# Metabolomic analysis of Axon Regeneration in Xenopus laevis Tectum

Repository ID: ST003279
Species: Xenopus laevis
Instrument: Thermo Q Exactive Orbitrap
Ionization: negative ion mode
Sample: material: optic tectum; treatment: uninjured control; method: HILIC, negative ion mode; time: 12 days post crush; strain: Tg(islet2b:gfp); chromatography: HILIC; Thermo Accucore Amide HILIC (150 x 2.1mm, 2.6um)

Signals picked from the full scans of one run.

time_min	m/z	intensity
0.06	189.8576	8.5e4
0.06	305.9635	5.8e4
0.06	307.9610	5.5e4
0.06	190.9280	4.9e4
0.06	178.8148	3.0e4
0.06	180.8990	2.8e4
0.06	309.9586	2.1e4
0.06	123.9010	2.1e4
0.10	221.8003	7.1e4
0.15	160.8413	2.7e5
0.15	162.8384	2.6e5
0.15	138.8592	1.4e5
0.15	180.9725	8.9e4
0.15	164.8354	7.9e4
0.15	142.8958	6.9e4
0.15	128.9586	6.7e4
0.15	248.9606	5.6e4
0.15	231.9316	2.6e4
0.19	150.8886	1.2e4
0.24	116.9274	1.0e4
0.26	336.0784	3.6e5
0.26	244.9855	3.5e5
0.26	186.1032	2.8e5
0.26	307.9611	2.1e5
0.26	157.8703	2.0e5
0.26	328.1284	1.5e5
0.26	158.8460	1.4e5
0.26	68.9945	1.4e5
0.26	191.0000	1.2e5
0.26	84.9895	1.2e5
0.26	173.0844	1.1e5
0.26	180.9726	1.1e5
0.26	148.0066	1.1e5
0.26	248.9735	9.9e4
0.26	300.0970	9.7e4
0.26	418.0815	9.3e4
0.26	205.8394	9.1e4
0.26	256.0497	9.0e4
0.26	128.9586	9.0e4
0.26	314.1128	8.2e4
0.26	132.8641	7.8e4
0.26	207.8365	7.2e4
0.26	344.9795	7.2e4
0.26	135.9700	7.1e4
0.26	236.0869	7.1e4
0.26	138.0046	6.6e4
0.26	194.9882	5.9e4
0.26	287.0784	5.7e4
0.26	144.9909	5.2e4
0.26	262.9764	4.9e4
0.26	132.8655	4.8e4
0.26	92.0058	4.2e4
0.26	294.9826	4.1e4
0.26	235.9262	4.0e4
0.26	209.8335	3.9e4
0.26	208.9876	3.6e4
0.26	144.8927	3.4e4
0.26	180.9889	2.8e4
0.26	258.0468	2.7e4
0.26	368.0845	2.1e4
0.26	264.1357	2.0e4
0.26	318.0874	1.9e4
0.26	277.1309	1.8e4
0.26	263.1152	1.6e4
0.26	131.0353	1.3e4
0.26	213.9819	1.2e4
0.27	139.0009	1.0e5
0.27	167.8359	3.1e4
0.27	218.8169	3.0e4
0.27	169.8328	2.5e4
0.27	179.8618	1.9e4
0.29	136.8609	2.6e5
0.29	138.8591	1.2e5
0.29	189.8574	7.9e4
0.29	172.0912	6.0e4
0.29	142.8957	4.5e4
0.29	180.8778	2.7e4
0.29	171.8313	1.3e4
0.29	87.7253	1.2e4
0.31	105.9592	7.4e4
0.31	172.0819	2.2e4
0.31	789.5211	1.7e4
0.31	87.7240	1.6e4
0.40	157.8715	3.8e5
0.40	214.1347	3.3e5
0.40	186.1031	2.9e5
0.40	200.1189	2.5e5
0.40	391.1894	2.3e5
0.40	193.8151	2.2e5
0.40	345.1837	1.1e5
0.40	159.8686	1.0e5
0.40	198.8080	9.7e4
0.40	172.0910	8.2e4
0.40	172.0835	7.3e4
0.40	138.0046	7.0e4
0.40	222.0801	5.4e4
0.40	156.0559	5.2e4
0.40	439.6846	4.8e4
0.40	594.3226	4.5e4
0.40	194.9882	4.0e4
0.40	190.0036	3.2e4
0.40	197.8022	3.1e4
0.40	423.2075	3.0e4
0.40	135.0190	3.0e4
0.40	121.0033	2.6e4
0.40	264.1356	2.2e4
0.40	248.9733	2.0e4
0.40	259.0012	1.8e4
0.40	288.0879	1.5e4
0.40	484.2645	1.5e4
0.40	789.4903	1.4e4
0.40	129.9746	1.4e4
0.40	287.1517	1.2e4
0.40	243.7551	1.2e4
0.40	87.7230	1.1e4
0.40	239.7603	1.1e4
0.40	200.8713	1.0e4
0.40	117.0196	1.0e4
0.41	212.9788	3.1e5
0.41	68.9944	8.2e4
0.41	168.9886	5.7e4
0.41	419.2208	1.9e4
0.41	126.9040	1.4e4
0.41	172.0272	1.3e4
0.41	191.8546	1.2e4
0.41	174.0878	1.2e4
0.41	252.0144	1.1e4
0.41	395.1760	1.1e4
0.43	158.9903	3.2e5
0.45	139.0010	3.7e5
0.45	219.0967	2.8e5
0.45	205.8394	2.6e5
0.45	257.8195	2.5e5
0.45	255.8223	2.4e5
0.45	207.8364	2.2e5
0.45	421.2271	2.1e5
0.45	386.0750	1.8e5
0.45	180.9725	1.8e5
0.45	138.8592	1.7e5
0.45	159.8687	1.6e5
0.45	128.9586	1.4e5
0.45	148.0065	1.4e5
0.45	105.9593	1.3e5
0.45	305.9635	1.3e5
0.45	158.8459	1.2e5
0.45	307.9610	1.2e5
0.45	248.9607	1.2e5
0.45	137.0082	1.1e5
0.45	178.8798	1.1e5
0.45	135.9700	1.1e5
0.45	231.0710	1.0e5
0.45	172.0915	1.0e5
0.45	259.8166	9.3e4
0.45	189.8576	9.3e4
0.45	256.0497	9.1e4
0.45	328.1283	8.1e4
0.45	209.8335	8.0e4
0.45	170.8702	7.3e4
0.45	250.1118	7.0e4
0.45	392.1927	6.6e4
0.45	203.7987	5.9e4
0.45	300.0969	5.8e4
0.45	206.0125	5.7e4
0.45	232.1091	5.6e4
0.45	118.0036	5.6e4
0.45	316.9483	5.5e4
0.45	246.1249	5.4e4
0.45	260.1408	5.4e4
0.45	298.9432	5.3e4
0.45	144.9909	5.3e4
0.45	180.8991	5.3e4
0.45	236.0960	5.1e4
0.45	82.9529	5.0e4
0.45	441.6817	4.9e4
0.45	264.9348	4.5e4
0.45	176.8167	4.4e4
0.45	107.9927	4.3e4
0.45	314.1127	3.9e4
0.45	228.9940	3.9e4
0.45	218.8170	3.8e4
0.45	163.8387	3.7e4
0.45	172.0929	3.6e4
0.45	209.0614	3.4e4
0.45	346.1872	3.1e4
0.45	321.1030	3.0e4
0.45	258.9848	3.0e4
0.45	132.8697	2.9e4
0.45	287.0783	2.9e4
0.45	114.9887	2.9e4
0.45	224.0772	2.8e4
0.45	220.8141	2.6e4
0.45	332.9224	2.6e4
0.45	241.7579	2.6e4
0.45	231.9316	2.3e4
0.45	249.0994	2.3e4
0.45	433.2361	2.3e4
0.45	166.0038	2.2e4
0.45	182.8962	1.9e4
0.45	789.4716	1.9e4
0.45	325.1846	1.9e4
0.45	277.1308	1.8e4
0.45	279.0561	1.8e4
0.45	172.0938	1.7e4
0.45	117.0183	1.7e4
0.45	182.9880	1.7e4
0.45	183.9196	1.7e4
0.45	339.2004	1.7e4
0.45	131.0353	1.7e4
0.45	409.1919	1.6e4
0.45	172.0795	1.6e4
0.45	595.3259	1.5e4
0.45	87.7199	1.5e4
0.45	311.1690	1.4e4
0.45	126.9349	1.4e4
0.45	238.0931	1.3e4
0.45	161.8645	1.3e4
0.45	108.9345	1.3e4
0.45	236.0807	1.2e4
0.45	472.0386	1.2e4
0.45	87.7180	1.2e4
0.45	141.8672	1.1e4
0.45	185.8652	1.1e4
0.45	118.0148	9.7e3
0.45	167.0046	9.3e3
0.52	223.7981	3.5e5
0.52	225.7955	1.9e5
0.52	136.8609	1.9e5
0.52	138.8592	1.1e5
0.52	186.1030	9.8e4
0.52	187.8604	6.7e4
0.52	227.7937	5.2e4
0.52	244.8068	2.4e4
0.52	125.8988	2.0e4
0.52	246.8050	1.7e4
0.57	144.9225	4.5e4
0.57	115.9195	1.8e4
0.57	150.8886	1.1e4
0.57	116.9274	1.1e4
0.59	227.7936	1.4e5
0.59	312.7316	8.7e4
0.59	123.9011	7.1e4
0.59	180.8991	6.9e4
0.59	314.7293	5.6e4
0.59	310.7337	5.0e4
0.59	316.7268	2.3e4
0.59	235.9261	1.6e4
0.59	128.9586	1.5e4
0.66	178.9766	1.0e5
0.67	352.0729	2.7e4
0.69	123.9012	3.3e5
0.69	227.7938	3.1e5
0.69	159.8687	2.6e5
0.69	189.8577	2.4e5
0.69	173.0845	2.2e5
0.69	180.8992	1.9e5
0.69	164.0041	1.9e5
0.69	142.8958	1.8e5
0.69	170.8703	1.7e5
0.69	386.0750	1.7e5
0.69	178.8149	1.7e5
0.69	191.0001	1.5e5
0.69	345.1839	1.5e5
0.69	176.8168	1.4e5
0.69	125.8993	1.3e5
0.69	256.0498	1.2e5
0.69	146.9379	1.2e5
0.69	148.0066	1.2e5
0.69	105.9593	1.2e5
0.69	309.9588	1.1e5
0.69	158.8460	1.1e5
0.69	178.8798	1.0e5
0.69	138.0047	1.0e5
0.69	244.8069	9.8e4
0.69	172.8673	9.7e4
0.69	246.8052	9.3e4
0.69	125.8982	9.1e4
0.69	180.9726	8.3e4
0.69	177.8649	7.8e4
0.69	135.9701	7.6e4
0.69	128.9587	7.5e4
0.69	144.8941	7.5e4
0.69	189.9312	7.3e4
0.69	232.7637	7.2e4
0.69	312.7317	7.1e4
0.69	594.3227	6.6e4
0.69	314.7295	5.4e4
0.69	250.1117	5.2e4
0.69	222.0801	5.0e4
0.69	206.0125	4.9e4
0.69	167.8360	4.8e4
0.69	180.8780	4.8e4
0.69	118.0036	4.6e4
0.69	191.8547	4.5e4
0.69	93.0067	4.4e4
0.69	82.9529	4.3e4
0.69	300.0968	4.3e4
0.69	258.9163	4.2e4
0.69	336.0782	4.2e4
0.69	136.9089	4.2e4
0.69	248.9607	4.0e4
0.69	179.8620	3.8e4
0.69	235.9261	3.7e4
0.69	310.7337	3.7e4
0.69	190.0037	3.6e4
0.69	98.9056	3.5e4
0.69	214.8798	3.5e4
0.69	422.2304	3.2e4
0.69	248.8873	3.1e4
0.69	321.1032	3.0e4
0.69	144.8927	3.0e4
0.69	228.9939	3.0e4
0.69	169.8328	2.9e4
0.69	267.7485	2.9e4
0.69	316.9481	2.8e4
0.69	126.8801	2.8e4
0.69	179.9023	2.7e4
0.69	114.9888	2.6e4
0.69	139.8961	2.6e4
0.69	192.9286	2.6e4
0.69	249.0996	2.5e4
0.69	165.9023	2.4e4
0.69	129.9748	2.4e4
0.69	121.9122	2.2e4
0.69	252.1088	2.2e4
0.69	287.0783	2.2e4
0.69	231.9317	2.2e4
0.69	231.8294	2.1e4
0.69	100.9038	2.1e4
0.69	210.8838	2.0e4
0.69	117.0184	2.0e4
0.69	146.8911	2.0e4
0.69	152.9246	1.9e4
0.69	108.9346	1.9e4
0.69	181.8603	1.9e4
0.69	288.0884	1.8e4
0.69	248.8026	1.8e4
0.69	84.9500	1.7e4
0.69	264.9348	1.6e4
0.69	158.8701	1.5e4
0.69	238.0930	1.4e4
0.69	231.8182	1.3e4
0.69	200.8715	1.3e4
0.69	236.0807	1.3e4
0.69	100.9027	1.3e4
0.69	161.8645	1.3e4
0.69	141.8672	1.3e4
0.69	107.9551	1.2e4
0.69	311.1689	1.2e4
0.69	110.9327	1.1e4
0.69	233.8275	1.1e4
0.69	167.0048	1.1e4
0.69	169.8734	1.1e4
0.69	428.1218	1.1e4
0.69	132.8601	1.1e4
0.69	387.2308	1.1e4
0.69	89.0232	1.0e4
0.69	225.8972	1.0e4
0.69	265.1481	9.8e3
0.69	131.0354	9.5e3
0.74	142.8957	4.6e4
0.74	123.9010	4.2e4
0.74	172.0814	2.1e4
0.74	224.0771	1.4e4
0.74	172.0798	1.2e4
0.76	136.8610	2.9e5
0.76	186.1031	2.2e5
0.76	187.8604	2.0e5
0.76	391.1892	1.9e5
0.76	287.0845	1.8e5
0.76	381.1603	1.6e5
0.76	158.9902	1.5e5
0.76	193.8150	1.1e5
0.76	180.9724	8.4e4
0.76	172.0834	7.1e4
0.76	113.9878	6.5e4
0.76	328.1281	5.6e4
0.76	248.9605	5.3e4
0.76	135.9700	5.1e4
0.76	260.1406	4.9e4
0.76	166.8324	4.2e4
0.76	232.1090	3.8e4
0.76	236.0958	3.7e4
0.76	231.0708	3.2e4
0.76	314.1126	2.9e4
0.76	161.8416	2.6e4
0.76	107.9927	2.3e4
0.76	218.8169	2.1e4
0.76	209.0614	2.1e4
0.76	219.0905	2.1e4
0.76	433.2361	2.0e4
0.76	121.0032	2.0e4
0.76	196.9465	1.9e4
0.76	264.1356	1.9e4
0.76	102.9556	1.9e4
0.76	182.9879	1.7e4
0.76	220.8140	1.6e4
0.76	185.8652	1.6e4
0.76	405.2047	1.3e4
0.76	277.1308	1.3e4
0.76	419.2205	1.2e4
